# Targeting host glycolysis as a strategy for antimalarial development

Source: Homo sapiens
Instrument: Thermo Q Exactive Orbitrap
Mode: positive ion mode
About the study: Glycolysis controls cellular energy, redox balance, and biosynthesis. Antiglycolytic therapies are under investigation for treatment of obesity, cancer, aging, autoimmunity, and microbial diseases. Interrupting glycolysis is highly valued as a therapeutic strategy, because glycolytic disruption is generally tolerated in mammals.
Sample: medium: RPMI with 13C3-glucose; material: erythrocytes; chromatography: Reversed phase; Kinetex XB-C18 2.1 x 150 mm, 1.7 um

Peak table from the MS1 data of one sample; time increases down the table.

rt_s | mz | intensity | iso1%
5 | 125.043 | 5.2e4 | -
7 | 332.323 | 8.5e4 | -
7 | 165.066 | 6.3e4 | -
7 | 195.949 | 6.1e4 | -
7 | 147.076 | 5.7e4 | -
10 | 69.034 | 5.0e4 | -
10 | 117.074 | 5.0e4 | -
11 | 89.508 | 4.9e4 | -
11 | 377.263 | 5.2e4 | -
11 | 178.058 | 5.1e4 | -
11 | 162.055 | 4.5e4 | -
12 | 133.086 | 5.5e4 | -
13 | 131.123 | 6.3e4 | -
13 | 165.127 | 5.2e4 | -
13 | 142.098 | 4.9e4 | -
15 | 211.206 | 6.0e4 | -
15 | 329.005 | 5.8e4 | -
17 | 111.040 | 6.9e4 | -
17 | 183.113 | 6.7e4 | -
17 | 125.964 | 5.7e4 | -
17 | 172.133 | 4.6e4 | -
18 | 304.248 | 7.4e4 | -
18 | 131.114 | 6.8e4 | -
18 | 142.050 | 6.3e4 | -
18 | 149.091 | 5.8e4 | -
18 | 125.043 | 5.7e4 | -
18 | 169.061 | 5.5e4 | -
18 | 287.222 | 5.1e4 | -
19 | 205.195 | 5.2e4 | -
21 | 195.949 | 5.6e4 | -
21 | 377.263 | 5.1e4 | -
22 | 167.056 | 6.0e4 | -
22 | 87.064 | 5.6e4 | -
22 | 191.179 | 5.6e4 | -
23 | 178.058 | 4.8e4 | -
24 | 131.123 | 6.8e4 | -
24 | 156.077 | 5.7e4 | -
24 | 139.963 | 5.1e4 | -
25 | 327.008 | 6.3e4 | -
25 | 133.086 | 5.7e4 | -
